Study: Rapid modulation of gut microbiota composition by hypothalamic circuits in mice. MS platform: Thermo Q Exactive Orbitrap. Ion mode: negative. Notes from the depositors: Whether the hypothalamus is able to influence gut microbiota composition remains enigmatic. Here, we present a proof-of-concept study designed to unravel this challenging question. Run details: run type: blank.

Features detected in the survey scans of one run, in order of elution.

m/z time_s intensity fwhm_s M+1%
108.903 527 3.7e5 23 -
110.900 527 2.9e5 20 -
197.809 530 1.7e7 13 -
195.812 530 1.4e7 13 -
80.975 530 1.3e7 13 1
199.806 530 8.0e6 13 -
130.959 530 5.8e6 20 -
221.903 530 2.2e6 16 -
132.956 530 2.2e6 20 -
161.844 530 2.0e6 23 17
201.803 530 1.7e6 13 -
173.082 530 1.0e6 20 -
193.816 530 7.8e5 13 -
223.900 530 6.9e5 20 -
134.896 530 6.5e5 13 -
153.870 530 4.9e5 13 -
220.963 530 4.7e5 16 -
212.929 530 4.5e5 36 -
288.975 530 4.3e5 19 -
88.989 530 3.7e5 20 -
203.937 530 3.3e5 26 -
131.958 530 3.1e5 20 -
177.914 530 2.9e5 16 -
155.867 530 2.8e5 13 -
268.801 530 2.6e5 20 -
257.819 533 7.4e6 20 -
255.822 533 6.8e6 20 -
259.816 533 2.3e6 16 -
70.946 533 1.0e6 13 -
159.846 533 8.4e5 23 17
72.943 533 7.0e5 13 -
140.977 533 6.0e5 10 -
195.977 533 4.8e5 10 -
87.973 533 4.8e5 10 -
256.822 533 4.4e5 16 -
253.827 533 4.3e5 16 -
168.833 533 3.7e5 13 -
193.980 533 3.5e5 10 -
89.970 533 3.2e5 10 -
261.813 533 2.9e5 16 -
217.049 533 2.7e5 10 -
160.836 537 3.9e5 19 -
187.862 540 1.5e7 13 -
189.859 540 9.7e6 13 -
191.856 540 1.4e6 13 -
214.881 540 1.1e6 10 -
159.880 540 1.0e6 16 -
185.867 540 8.5e5 13 -
161.877 540 7.3e5 13 -
141.869 540 4.7e5 13 -
170.872 540 2.8e5 13 -
286.912 546 3.4e6 68 -
313.931 546 2.5e6 16 -
288.909 546 1.4e6 68 -
364.890 546 8.5e5 55 20
286.951 546 7.9e5 13 -
287.911 546 5.3e5 68 -
391.908 546 4.7e5 13 -
142.983 546 4.5e5 23 -
314.930 546 3.0e5 13 -
315.928 546 3.0e5 13 -
154.059 550 2.3e6 10 -
328.023 550 9.9e5 10 -
68.996 550 7.8e5 36 -
250.046 550 3.0e5 13 -
248.922 553 4.3e5 13 -
91.004 556 1.7e8 42 -
208.935 556 2.0e7 81 -
209.935 556 1.9e6 81 12
80.975 556 1.7e6 32 -
130.958 556 1.1e6 26 -
215.033 556 8.4e5 13 -
152.003 556 4.1e5 10 -
102.958 556 4.0e5 46 -
221.903 556 3.8e5 29 -
262.854 556 2.9e5 48 -
132.956 559 3.3e5 26 -
160.843 563 1.9e7 23 -
162.840 563 1.9e7 23 3
68.996 563 6.7e5 19 -
143.866 563 3.4e5 23 -
187.862 566 1.4e7 23 3
191.856 566 1.4e6 23 -
158.848 566 1.2e6 23 -
159.880 566 1.1e6 23 -
185.866 566 8.3e5 23 -
161.877 566 7.2e5 23 -
161.844 566 6.0e5 23 -
166.834 566 5.7e5 23 -
141.869 566 4.5e5 23 -
214.881 569 2.4e6 23 2
61.988 575 1.5e7 42 0
91.002 579 1.2e6 61 -
236.953 579 9.4e5 71 20
237.950 579 8.3e5 87 -
268.015 579 2.7e5 13 -
292.891 582 3.4e5 58 -
159.880 585 5.2e5 19 -
185.867 585 3.4e5 19 -
158.848 585 3.2e5 22 -
200.954 585 2.6e5 61 -
91.004 588 1.7e8 32 -
187.862 588 6.8e6 16 -
160.843 588 6.1e6 13 3
189.859 588 4.2e6 16 -
164.837 588 1.7e6 13 -
214.881 588 1.6e6 16 -
191.856 588 6.9e5 19 -
216.878 588 5.8e5 16 -
370.869 588 5.0e5 61 29
161.877 588 3.3e5 22 -
311.902 588 2.6e5 58 -
61.988 591 1.5e7 22 -
140.987 591 2.0e6 65 -
296.941 591 5.8e5 61 -
173.958 591 3.6e5 81 19
174.956 591 2.5e5 81 -
190.095 595 5.4e6 10 -
172.959 595 4.0e6 81 -
364.059 595 7.2e5 10 -
258.081 595 6.3e5 13 -
278.930 595 5.7e5 81 -
154.949 595 4.1e5 81 -
218.964 598 4.8e6 81 -
232.925 598 1.5e6 81 -
219.963 598 4.9e5 81 -
159.973 598 3.6e5 139 -
390.870 598 3.2e5 29 26
61.988 601 1.4e7 19 -
310.902 601 1.2e6 77 -
91.027 601 3.1e5 13 -
235.954 604 9.4e6 87 -
187.862 604 2.5e6 13 -
160.843 604 2.2e6 13 -
313.931 604 2.1e6 84 -
162.840 604 2.0e6 13 -
189.859 604 1.8e6 13 -
214.881 604 8.3e5 13 -
68.996 604 7.0e5 22 -
164.837 604 5.9e5 13 -
314.930 604 3.2e5 87 -
90.980 604 2.6e5 19 -
140.987 608 1.9e6 32 -
89.025 608 8.1e5 236 -
91.028 608 3.6e5 29 -
157.977 608 3.1e5 74 -
231.932 611 1.0e7 48 -
187.943 611 1.0e6 48 -
232.932 611 8.5e5 48 20
68.995 611 5.9e5 19 -
229.938 611 5.0e5 48 -
233.930 611 2.9e5 48 -
75.009 624 3.9e5 236 -
391.908 624 3.5e5 84 -
91.027 624 3.5e5 13 -
128.961 630 8.9e5 23 -
61.988 633 8.5e6 17 -
91.027 637 3.5e5 13 -
91.004 640 2.0e8 13 2
68.996 640 5.4e5 23 -
61.988 643 9.0e6 26 -
286.951 643 6.5e5 74 -
90.981 643 3.5e5 36 -
91.004 646 2.0e8 13 2
132.869 646 1.8e6 52 -
68.996 653 4.4e5 13 -
91.028 653 3.8e5 46 -
91.004 659 1.9e8 29 -
61.988 659 6.6e6 16 -
91.001 663 1.5e6 23 -
90.981 663 3.9e5 39 -
297.027 669 1.4e6 10 -
123.063 672 6.8e6 10 -
191.050 672 1.7e6 13 -
208.040 672 1.1e6 13 -
259.036 672 6.2e5 13 -
75.009 672 4.5e5 42 -
327.024 672 3.7e5 13 -
146.967 675 7.7e6 13 -
68.996 688 4.5e5 13 -
152.061 692 9.4e6 10 -
75.009 692 4.9e5 243 -
151.057 692 3.3e5 13 -
237.038 692 3.3e5 10 -
371.073 692 3.1e5 10 -
91.004 695 2.0e8 36 2
89.025 695 8.9e5 117 -
220.048 695 8.4e5 13 -
242.029 695 8.4e5 13 -
310.016 695 5.5e5 13 -
378.004 695 2.9e5 13 -
91.002 705 1.3e6 26 -
132.869 705 8.5e5 36 -
129.977 711 1.8e6 211 -
248.960 711 1.3e6 29 5
316.948 711 1.1e6 26 6
384.935 711 5.8e5 23 6
452.922 711 3.9e5 20 -
180.974 714 1.1e6 135 -
90.982 714 3.8e5 29 -
